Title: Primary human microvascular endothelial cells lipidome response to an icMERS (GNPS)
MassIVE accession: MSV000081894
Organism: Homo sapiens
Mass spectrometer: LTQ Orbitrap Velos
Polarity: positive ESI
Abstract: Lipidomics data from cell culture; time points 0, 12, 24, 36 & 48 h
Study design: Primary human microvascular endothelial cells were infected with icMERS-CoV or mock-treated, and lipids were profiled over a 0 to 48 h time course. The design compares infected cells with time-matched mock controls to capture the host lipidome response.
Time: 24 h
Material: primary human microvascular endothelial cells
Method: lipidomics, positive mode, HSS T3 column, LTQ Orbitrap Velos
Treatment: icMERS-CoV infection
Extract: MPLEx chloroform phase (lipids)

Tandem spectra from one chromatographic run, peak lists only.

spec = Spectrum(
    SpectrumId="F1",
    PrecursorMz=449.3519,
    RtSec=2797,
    mz=[431.440, 413.506, 407.436, 391.372, 309.202, 308.250, 307.250, 305.334, 291.156, 290.207, 289.138, 193.242, 150.068, 149.123, 142.120, 141.151, 123.140, 99.107],
    intensity=[76, 10, 4, 22, 51, 35, 11, 5, 100, 93, 45, 4, 5, 8, 74, 93, 9, 29]
)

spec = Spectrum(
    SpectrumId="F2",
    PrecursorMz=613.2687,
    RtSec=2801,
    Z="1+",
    mz=[597.063, 596.145, 594.891, 594.247, 592.914, 568.529, 557.395, 555.345, 339.943, 327.278, 239.205],
    intensity=[1, 100, 2, 5, 1, 1, 6, 2, 16, 2, 31]
)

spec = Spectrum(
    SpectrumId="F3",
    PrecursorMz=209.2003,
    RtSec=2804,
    mz=[190.991, 173.120, 167.028, 163.130, 151.154, 149.009, 135.155, 121.161],
    intensity=[92, 2, 58, 2, 4, 100, 1, 2]
)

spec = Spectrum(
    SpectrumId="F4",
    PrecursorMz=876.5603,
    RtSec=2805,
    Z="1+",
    mz=[859.688, 858.652, 841.653, 818.793, 817.606, 800.479, 799.551, 789.633, 775.516, 746.719, 710.840, 691.779, 691.113, 669.646, 667.063, 592.487, 577.635, 224.062],
    intensity=[63, 100, 24, 18, 16, 13, 19, 18, 11, 10, 9, 95, 21, 16, 13, 12, 9, 17]
)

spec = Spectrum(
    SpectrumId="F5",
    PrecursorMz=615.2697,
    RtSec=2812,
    mz=[607.263, 598.916, 598.190, 597.034, 595.950, 571.442, 559.526, 557.585, 503.469, 502.481, 475.391, 342.050, 341.154, 340.027, 327.360, 241.305, 240.263, 239.210],
    intensity=[4, 2, 100, 13, 3, 1, 3, 1, 2, 2, 2, 9, 4, 3, 1, 6, 6, 22]
)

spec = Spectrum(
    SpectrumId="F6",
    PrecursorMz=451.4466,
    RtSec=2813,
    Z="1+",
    mz=[434.522, 433.462, 415.437, 407.458, 395.186, 207.190, 193.233, 179.221, 165.157, 153.134, 151.152, 139.099, 137.130, 125.147, 123.121, 111.106, 109.112, 99.093],
    intensity=[6, 100, 18, 4, 6, 5, 12, 6, 10, 5, 15, 6, 6, 11, 13, 7, 10, 13]
)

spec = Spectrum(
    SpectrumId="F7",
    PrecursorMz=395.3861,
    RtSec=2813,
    mz=[395.380, 377.377, 359.367, 191.179, 167.143, 165.163, 151.148, 149.132, 143.106, 137.132, 125.132, 125.096, 123.116, 121.100, 111.116, 109.101, 97.101, 95.085],
    intensity=[100, 32, 16, 20, 18, 13, 29, 41, 13, 30, 17, 21, 52, 18, 32, 65, 33, 33]
)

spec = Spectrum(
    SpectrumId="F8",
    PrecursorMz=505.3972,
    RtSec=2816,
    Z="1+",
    mz=[500.065, 488.415, 487.463, 469.462, 461.377, 460.446, 449.503, 405.382, 393.305, 379.433, 377.436, 335.254, 313.288, 239.102, 233.133, 203.063, 195.176, 151.120],
    intensity=[6, 7, 100, 12, 3, 8, 9, 8, 5, 5, 5, 3, 4, 5, 4, 4, 6, 5]
)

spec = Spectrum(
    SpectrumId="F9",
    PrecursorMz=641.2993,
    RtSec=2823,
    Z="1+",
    mz=[632.821, 624.440, 623.632, 605.513, 586.323, 585.475, 583.553, 567.721, 565.564, 543.229, 529.479, 527.552, 517.494, 339.995, 323.232, 314.288, 267.310, 227.228],
    intensity=[4, 46, 41, 4, 6, 100, 5, 5, 5, 3, 7, 3, 9, 8, 4, 3, 23, 9]
)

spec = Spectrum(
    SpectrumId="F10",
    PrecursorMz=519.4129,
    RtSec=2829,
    mz=[502.505, 501.529, 483.493, 463.340, 462.707, 461.467, 445.428, 407.375, 395.467, 377.437, 359.434, 335.396, 281.042, 251.212, 193.212, 165.172, 137.178, 123.135],
    intensity=[3, 100, 12, 27, 3, 3, 3, 2, 2, 3, 2, 2, 2, 3, 5, 3, 3, 4]
)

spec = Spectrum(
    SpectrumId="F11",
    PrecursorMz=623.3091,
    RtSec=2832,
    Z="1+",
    mz=[606.233, 604.861, 603.864, 567.330, 511.250, 321.990, 267.279],
    intensity=[100, 4, 2, 22, 2, 29, 43]
)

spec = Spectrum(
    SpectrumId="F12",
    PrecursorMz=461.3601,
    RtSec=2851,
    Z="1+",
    mz=[443.397, 405.371, 321.189, 307.162, 303.094, 289.089, 209.160, 191.064, 167.015, 155.166, 149.028, 141.119, 121.067, 113.149, 99.085, 97.068, 85.114, 83.101],
    intensity=[10, 2, 72, 72, 73, 86, 4, 5, 8, 54, 13, 100, 2, 3, 54, 5, 54, 14]
)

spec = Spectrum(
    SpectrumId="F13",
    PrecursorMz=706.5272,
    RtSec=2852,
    mz=[706.525, 186.077, 185.076, 184.073, 124.999],
    intensity=[4, 11, 25, 100, 1]
)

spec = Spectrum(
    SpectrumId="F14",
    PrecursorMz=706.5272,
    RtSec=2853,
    mz=[689.529, 688.505, 671.574, 670.594, 651.444, 643.459, 322.200, 186.057, 185.018, 184.041],
    intensity=[4, 3, 1, 1, 1, 1, 1, 10, 30, 100]
)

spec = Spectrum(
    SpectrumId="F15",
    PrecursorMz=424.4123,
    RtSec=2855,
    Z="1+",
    mz=[407.347, 406.430, 388.475, 383.461, 382.453, 378.318, 369.348, 367.758, 366.436, 364.366, 354.393, 352.405, 350.404, 298.306, 155.042, 137.160, 125.144, 123.167],
    intensity=[100, 95, 12, 4, 8, 6, 20, 4, 21, 13, 3, 4, 4, 4, 3, 5, 6, 3]
)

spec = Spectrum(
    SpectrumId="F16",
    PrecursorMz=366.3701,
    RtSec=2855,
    mz=[366.374, 349.345, 331.335, 163.148, 156.138, 149.132, 142.122, 139.111, 135.116, 128.107, 123.116, 121.101, 114.091, 111.116, 109.101, 100.075, 97.101, 95.085],
    intensity=[100, 25, 26, 7, 5, 10, 7, 5, 11, 9, 7, 8, 10, 12, 10, 6, 17, 10]
)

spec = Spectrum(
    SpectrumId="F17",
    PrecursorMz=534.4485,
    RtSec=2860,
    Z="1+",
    mz=[526.144, 525.373, 517.491, 516.529, 499.500, 490.593, 488.460, 478.884, 476.502, 474.529, 471.577, 460.451, 447.516, 423.339, 422.690, 404.425, 362.381, 229.180],
    intensity=[3, 5, 26, 100, 6, 4, 7, 31, 9, 10, 9, 4, 5, 4, 6, 4, 4, 4]
)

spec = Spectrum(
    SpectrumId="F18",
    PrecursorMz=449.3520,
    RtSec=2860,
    mz=[431.434, 393.330, 391.404, 309.202, 308.269, 307.220, 291.164, 290.187, 289.150, 151.189, 149.999, 149.090, 142.152, 141.151, 137.072, 123.138, 109.081, 99.107],
    intensity=[59, 5, 13, 27, 22, 8, 100, 88, 41, 5, 8, 7, 71, 88, 3, 3, 3, 29]
)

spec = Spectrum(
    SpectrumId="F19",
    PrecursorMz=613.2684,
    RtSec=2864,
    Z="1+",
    mz=[596.195, 594.517, 593.660, 340.045, 239.216, 221.240],
    intensity=[100, 2, 2, 17, 33, 1]
)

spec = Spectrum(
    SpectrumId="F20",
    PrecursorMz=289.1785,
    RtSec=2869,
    mz=[272.991, 272.211, 271.304, 261.127, 229.209, 228.277, 195.194, 193.212, 191.234, 177.221, 149.101, 135.122, 122.150, 114.030, 109.105, 107.117, 106.107, 88.084],
    intensity=[20, 39, 100, 22, 63, 23, 16, 26, 42, 32, 28, 40, 21, 17, 32, 53, 31, 31]
)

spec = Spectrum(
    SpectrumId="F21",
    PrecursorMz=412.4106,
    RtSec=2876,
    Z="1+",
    mz=[395.376, 394.438, 393.737, 377.457, 376.399, 367.190, 366.255, 356.371, 342.410, 338.407, 326.371, 319.362, 301.150, 268.288, 167.178, 146.086, 123.162, 111.127],
    intensity=[67, 100, 5, 82, 3, 2, 6, 4, 3, 18, 3, 2, 8, 4, 10, 13, 10, 2]
)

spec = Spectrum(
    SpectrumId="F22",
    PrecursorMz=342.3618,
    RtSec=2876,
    mz=[282.372],
    intensity=[100]
)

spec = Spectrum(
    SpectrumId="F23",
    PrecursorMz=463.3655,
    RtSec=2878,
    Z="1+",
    mz=[446.295, 445.444, 407.365, 351.134, 333.287, 323.277, 322.317, 309.275, 308.203, 305.272, 304.184, 291.188, 290.184, 289.139, 155.179, 142.136, 141.157, 99.129],
    intensity=[14, 100, 17, 54, 14, 19, 13, 19, 18, 37, 19, 25, 31, 14, 25, 24, 26, 23]
)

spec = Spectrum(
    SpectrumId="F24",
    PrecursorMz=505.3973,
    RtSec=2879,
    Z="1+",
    mz=[497.410, 488.208, 487.490, 463.466, 459.483, 449.369, 447.480, 445.540, 417.446, 405.487, 393.376, 365.299, 351.321, 285.342, 223.231, 207.208, 137.128, 123.032],
    intensity=[2, 11, 100, 3, 8, 7, 4, 6, 3, 3, 3, 2, 2, 3, 3, 3, 3, 2]
)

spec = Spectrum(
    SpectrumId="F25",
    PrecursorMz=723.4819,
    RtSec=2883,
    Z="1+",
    mz=[701.758, 540.474, 500.480, 429.479, 378.725, 343.766, 309.281, 221.039, 185.076, 184.073, 167.176, 146.981, 145.002, 124.999, 108.967],
    intensity=[5, 100, 6, 4, 5, 4, 7, 4, 17, 65, 4, 35, 5, 9, 5]
)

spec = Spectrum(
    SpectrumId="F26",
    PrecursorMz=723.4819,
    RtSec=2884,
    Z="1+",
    mz=[715.310, 706.566, 705.675, 678.399, 665.472, 664.543, 647.644, 631.522, 625.630, 540.541, 538.656, 365.303, 364.343, 363.427, 362.287, 309.310, 185.108, 184.100],
    intensity=[2, 10, 7, 2, 7, 100, 2, 3, 2, 5, 2, 3, 2, 2, 3, 2, 2, 5]
)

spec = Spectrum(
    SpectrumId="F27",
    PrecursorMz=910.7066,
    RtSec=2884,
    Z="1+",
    mz=[696.640, 650.517, 628.535, 342.310, 341.303, 311.293, 284.021, 283.262, 283.018, 265.008, 255.231, 227.199, 224.824, 203.053, 184.073, 133.086, 131.971, 90.952],
    intensity=[2, 12, 11, 5, 5, 20, 16, 31, 100, 3, 24, 3, 2, 3, 4, 7, 2, 2]
)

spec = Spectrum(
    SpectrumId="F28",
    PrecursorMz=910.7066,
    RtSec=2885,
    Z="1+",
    mz=[902.439, 894.349, 893.658, 892.743, 880.625, 686.431, 668.725, 651.589, 650.571, 649.566, 629.713, 628.676, 312.287, 311.278, 284.049, 283.101, 256.268, 255.170],
    intensity=[9, 9, 11, 6, 18, 3, 5, 87, 100, 20, 6, 6, 3, 23, 8, 66, 3, 19]
)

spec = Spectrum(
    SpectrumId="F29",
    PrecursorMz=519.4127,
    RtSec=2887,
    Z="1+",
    mz=[502.563, 501.489, 483.583, 474.337, 473.516, 463.216, 461.483, 449.505, 443.515, 419.330, 407.397, 406.487, 377.465, 235.256, 193.165, 189.159, 151.095, 109.123],
    intensity=[7, 100, 8, 2, 7, 37, 2, 2, 2, 2, 5, 2, 2, 2, 5, 2, 8, 2]
)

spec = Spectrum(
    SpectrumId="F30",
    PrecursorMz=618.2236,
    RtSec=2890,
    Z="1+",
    mz=[618.224, 511.239, 457.680, 263.940, 204.194, 193.964, 192.874, 185.053, 184.073, 158.882, 137.133, 135.117, 126.031, 109.101, 104.107, 95.085],
    intensity=[100, 9, 7, 9, 7, 8, 7, 8, 11, 7, 9, 14, 7, 12, 24, 13]
)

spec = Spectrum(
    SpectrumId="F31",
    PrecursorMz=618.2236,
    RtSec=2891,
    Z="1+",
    mz=[601.398, 600.548, 599.597, 586.585, 583.469, 582.690, 581.691, 573.644, 572.950, 562.490, 561.434, 560.561, 558.405, 553.617, 527.676, 505.835, 497.498, 495.489],
    intensity=[31, 92, 100, 8, 7, 10, 12, 12, 13, 16, 14, 14, 20, 7, 6, 8, 6, 6]
)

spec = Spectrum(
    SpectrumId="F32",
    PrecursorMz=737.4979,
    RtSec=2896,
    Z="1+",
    mz=[696.560, 684.624, 625.038, 309.277, 290.980, 284.266, 283.261, 281.248, 256.234, 255.231, 228.203, 227.200, 213.163, 200.172, 199.169, 185.075, 184.073, 101.120],
    intensity=[1, 1, 1, 3, 1, 4, 5, 2, 52, 94, 41, 100, 1, 2, 6, 3, 24, 1]
)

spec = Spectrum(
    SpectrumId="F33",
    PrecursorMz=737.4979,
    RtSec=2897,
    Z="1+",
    mz=[720.606, 719.636, 679.751, 677.624, 661.468, 639.742, 625.776, 596.367, 552.522, 284.316, 283.274, 271.191, 256.222, 255.210, 228.228, 227.202, 199.161, 184.144],
    intensity=[22, 16, 5, 4, 9, 6, 4, 18, 30, 6, 8, 5, 63, 100, 43, 98, 4, 13]
)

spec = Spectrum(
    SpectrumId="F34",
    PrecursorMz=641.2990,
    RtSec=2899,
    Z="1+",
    mz=[585.405, 529.342, 500.479, 473.278, 463.759, 421.432, 381.285, 373.060, 346.309, 318.660, 301.170, 286.232, 276.279, 252.846, 241.819, 209.816, 206.845, 97.944],
    intensity=[81, 100, 4, 10, 3, 3, 3, 3, 3, 4, 3, 3, 3, 3, 3, 3, 3, 3]
)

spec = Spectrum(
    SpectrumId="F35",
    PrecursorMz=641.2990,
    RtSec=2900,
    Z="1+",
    mz=[624.300, 623.507, 605.588, 596.540, 595.932, 586.123, 585.369, 567.479, 565.437, 539.580, 529.411, 517.558, 511.752, 500.560, 355.337, 341.262, 340.023, 267.213],
    intensity=[18, 25, 3, 4, 2, 3, 100, 2, 1, 1, 7, 1, 1, 4, 2, 5, 6, 9]
)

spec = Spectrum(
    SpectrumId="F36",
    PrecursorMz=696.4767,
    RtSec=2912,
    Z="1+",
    mz=[679.449, 648.479, 647.580, 640.424, 639.504, 633.552, 622.414, 584.372, 566.355],
    intensity=[100, 27, 1, 16, 2, 2, 2, 2, 1]
)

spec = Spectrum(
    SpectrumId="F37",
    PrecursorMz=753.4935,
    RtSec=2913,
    mz=[736.653, 735.545, 706.427, 700.846, 697.684, 695.609, 694.494, 693.549, 680.621, 677.610, 612.631, 570.593, 569.525, 393.395, 379.415, 364.371, 361.409, 184.094],
    intensity=[9, 15, 5, 4, 2, 6, 100, 28, 4, 2, 4, 11, 3, 2, 6, 4, 3, 3]
)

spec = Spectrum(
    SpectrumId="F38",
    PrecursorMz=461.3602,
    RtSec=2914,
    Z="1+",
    mz=[443.341, 321.159, 307.177, 303.097, 301.081, 289.089, 287.796, 286.925, 167.120, 155.106, 149.015, 141.128, 113.103, 99.122, 97.086, 85.083, 83.105],
    intensity=[4, 24, 33, 78, 2, 100, 2, 1, 1, 61, 7, 75, 7, 43, 2, 40, 7]
)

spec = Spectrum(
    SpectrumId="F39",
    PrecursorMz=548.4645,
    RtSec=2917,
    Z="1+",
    mz=[531.513, 530.523, 513.485, 512.540, 507.491, 502.654, 495.343, 493.256, 490.567, 488.491, 473.429, 457.424, 300.326, 227.084, 225.229, 210.241, 205.067, 191.189],
    intensity=[56, 100, 5, 15, 4, 6, 7, 57, 4, 6, 9, 20, 20, 13, 7, 6, 6, 4]
)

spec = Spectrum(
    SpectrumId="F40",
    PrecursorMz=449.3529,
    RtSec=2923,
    mz=[431.472, 391.483, 309.225, 308.317, 307.228, 291.166, 290.180, 289.190, 151.136, 150.026, 149.104, 142.163, 141.171, 109.124, 100.130, 99.116, 86.117, 85.072],
    intensity=[78, 20, 31, 24, 6, 100, 89, 42, 7, 9, 9, 61, 72, 7, 10, 28, 15, 35]
)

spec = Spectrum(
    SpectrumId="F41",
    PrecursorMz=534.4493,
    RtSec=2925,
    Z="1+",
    mz=[526.074, 518.516, 517.458, 516.470, 502.568, 498.463, 490.706, 489.466, 479.224, 474.537, 447.400, 348.263, 347.328, 346.224, 328.371, 294.271, 227.247, 125.158],
    intensity=[9, 4, 41, 100, 8, 8, 5, 5, 65, 8, 5, 11, 20, 6, 30, 4, 8, 5]
)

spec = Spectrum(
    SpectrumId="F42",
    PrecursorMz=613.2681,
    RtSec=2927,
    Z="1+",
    mz=[596.188, 594.943, 593.815, 339.995, 239.232],
    intensity=[100, 6, 2, 17, 37]
)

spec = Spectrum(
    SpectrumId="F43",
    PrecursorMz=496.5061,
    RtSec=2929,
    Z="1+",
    mz=[479.486, 478.570, 461.502, 451.498, 443.498, 441.259, 440.312, 439.371, 438.489, 433.418, 422.481, 395.349, 391.240, 382.439, 348.316, 283.129, 269.322],
    intensity=[100, 27, 5, 5, 1, 4, 13, 3, 2, 3, 2, 2, 1, 1, 1, 2, 1]
)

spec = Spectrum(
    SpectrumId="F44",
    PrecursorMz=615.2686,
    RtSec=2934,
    mz=[607.682, 607.047, 598.976, 598.242, 597.462, 596.241, 578.720, 342.134, 341.283, 340.074, 240.225, 239.263],
    intensity=[2, 4, 1, 100, 34, 2, 1, 9, 8, 3, 12, 23]
)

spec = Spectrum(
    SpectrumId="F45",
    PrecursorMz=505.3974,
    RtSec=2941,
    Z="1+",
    mz=[496.753, 488.494, 487.428, 477.495, 469.391, 463.461, 459.443, 449.367, 448.663, 447.402, 445.379, 435.452, 429.437, 407.485, 277.209, 251.280, 151.131, 123.083],
    intensity=[3, 5, 100, 3, 4, 4, 6, 29, 4, 13, 3, 3, 4, 3, 3, 3, 3, 3]
)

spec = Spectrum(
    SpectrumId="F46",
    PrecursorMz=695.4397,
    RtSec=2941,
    mz=[695.440, 647.421, 639.379, 591.358, 583.316, 535.296, 527.254, 509.241, 475.296, 471.191, 419.233, 363.171, 347.177, 237.148, 221.153, 186.077, 185.077, 184.073],
    intensity=[35, 12, 100, 11, 97, 8, 41, 6, 5, 15, 24, 37, 5, 5, 20, 13, 14, 43]
)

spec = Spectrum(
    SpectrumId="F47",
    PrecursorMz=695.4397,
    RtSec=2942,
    mz=[678.630, 677.495, 661.425, 650.458, 648.415, 647.498, 640.210, 639.419, 621.451, 591.519, 583.357, 565.388, 475.322, 419.290, 363.200, 355.397, 354.401, 184.062],
    intensity=[1, 7, 2, 2, 1, 67, 2, 100, 5, 1, 12, 3, 8, 5, 2, 2, 1, 2]
)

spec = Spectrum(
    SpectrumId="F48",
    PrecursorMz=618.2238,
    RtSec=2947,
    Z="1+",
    mz=[618.224, 558.395, 533.470, 444.178, 435.411, 384.809, 370.230, 290.356, 270.822, 244.792, 207.777, 104.106],
    intensity=[100, 9, 7, 6, 6, 6, 5, 5, 5, 5, 7, 19]
)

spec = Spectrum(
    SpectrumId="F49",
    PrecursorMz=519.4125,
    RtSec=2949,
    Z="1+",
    mz=[502.334, 501.412, 487.547, 483.487, 477.413, 463.344, 461.430, 459.477, 435.377, 431.345, 385.392, 377.315, 373.396, 265.227, 189.089, 167.103, 151.096, 137.143],
    intensity=[10, 100, 3, 10, 4, 18, 6, 4, 4, 3, 2, 3, 4, 3, 2, 2, 8, 3]
)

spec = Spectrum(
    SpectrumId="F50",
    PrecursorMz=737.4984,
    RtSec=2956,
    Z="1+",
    mz=[720.589, 719.761, 719.059, 691.673, 679.541, 678.602, 661.567, 639.638, 596.476, 552.673, 483.386, 482.684, 283.333, 281.338, 256.279, 255.181, 199.153, 184.126],
    intensity=[23, 31, 17, 8, 21, 57, 17, 9, 100, 92, 36, 34, 12, 20, 10, 11, 14, 15]
)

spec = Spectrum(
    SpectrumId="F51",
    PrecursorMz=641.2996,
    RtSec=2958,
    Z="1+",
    mz=[624.399, 623.599, 622.688, 605.532, 595.369, 593.542, 585.412, 583.794, 567.606, 557.456, 529.365, 485.508, 419.366, 396.243, 341.319, 340.013, 339.233, 255.305],
    intensity=[24, 26, 5, 2, 3, 2, 100, 6, 2, 2, 3, 2, 2, 2, 2, 7, 2, 2]
)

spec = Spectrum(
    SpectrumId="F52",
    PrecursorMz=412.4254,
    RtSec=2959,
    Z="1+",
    mz=[395.372, 394.411, 377.462, 376.366, 370.315, 366.379, 359.383, 356.409, 354.928, 353.805, 352.432, 341.698, 339.380, 338.381, 310.292, 301.268, 267.149, 167.146],
    intensity=[31, 100, 13, 2, 3, 3, 2, 10, 3, 2, 5, 1, 2, 8, 1, 6, 1, 3]
)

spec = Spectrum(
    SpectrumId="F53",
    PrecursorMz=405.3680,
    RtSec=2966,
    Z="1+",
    mz=[388.282, 387.408, 347.383, 294.242, 293.259, 289.296, 279.273, 261.251, 247.225],
    intensity=[2, 15, 3, 13, 100, 2, 2, 2, 2]
)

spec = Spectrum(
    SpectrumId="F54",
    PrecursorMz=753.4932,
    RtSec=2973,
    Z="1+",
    mz=[694.445, 693.446, 649.424, 648.422, 570.455, 569.453, 548.473, 547.473, 311.258, 309.278, 292.854, 227.198, 191.017, 185.076, 184.073, 146.981, 124.999, 116.076],
    intensity=[7, 2, 10, 2, 29, 13, 11, 6, 2, 3, 2, 2, 2, 10, 100, 32, 2, 2]
)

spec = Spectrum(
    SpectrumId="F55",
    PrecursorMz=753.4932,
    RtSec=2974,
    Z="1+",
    mz=[736.646, 735.782, 707.607, 706.515, 697.773, 695.659, 694.513, 693.475, 677.254, 649.631, 647.298, 612.669, 611.964, 570.482, 569.575, 364.335, 309.224, 184.087],
    intensity=[3, 9, 20, 5, 5, 4, 100, 38, 4, 3, 3, 4, 3, 13, 4, 3, 3, 15]
)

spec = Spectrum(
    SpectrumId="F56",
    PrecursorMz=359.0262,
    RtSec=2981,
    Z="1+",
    mz=[336.061, 303.112, 302.184, 241.826, 194.123, 177.164, 163.147, 135.117, 93.029, 92.085],
    intensity=[53, 98, 58, 58, 53, 69, 100, 56, 52, 71]
)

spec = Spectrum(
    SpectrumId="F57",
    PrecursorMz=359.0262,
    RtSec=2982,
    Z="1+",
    mz=[341.280, 331.389, 323.363, 313.341, 303.262, 301.228, 299.231, 275.300, 253.156, 249.238, 233.254, 205.254, 191.240, 189.191, 175.151, 159.187, 149.198, 135.067],
    intensity=[100, 16, 11, 11, 49, 21, 12, 30, 12, 10, 14, 23, 83, 10, 14, 10, 31, 10]
)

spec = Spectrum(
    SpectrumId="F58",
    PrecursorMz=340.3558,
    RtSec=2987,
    mz=[340.356, 324.985],
    intensity=[100, 2]
)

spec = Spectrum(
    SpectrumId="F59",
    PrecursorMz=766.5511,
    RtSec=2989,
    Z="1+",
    mz=[749.508, 748.746, 747.930, 720.784, 708.572, 680.360, 679.463, 668.627, 647.568, 625.574, 581.693, 580.668, 498.333, 413.342, 375.215, 372.324, 341.148, 184.113],
    intensity=[41, 35, 4, 8, 8, 8, 100, 6, 12, 81, 14, 5, 4, 6, 15, 4, 4, 17]
)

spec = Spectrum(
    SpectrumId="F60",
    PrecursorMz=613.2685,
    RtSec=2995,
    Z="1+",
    mz=[596.756, 596.015, 594.523, 577.771, 557.322, 556.344, 550.565, 539.393, 483.481, 482.536, 442.457, 419.322, 358.137, 339.980, 327.307, 239.255, 165.117, 137.147],
    intensity=[4, 100, 20, 1, 10, 2, 1, 2, 2, 4, 1, 1, 1, 12, 4, 24, 2, 1]
)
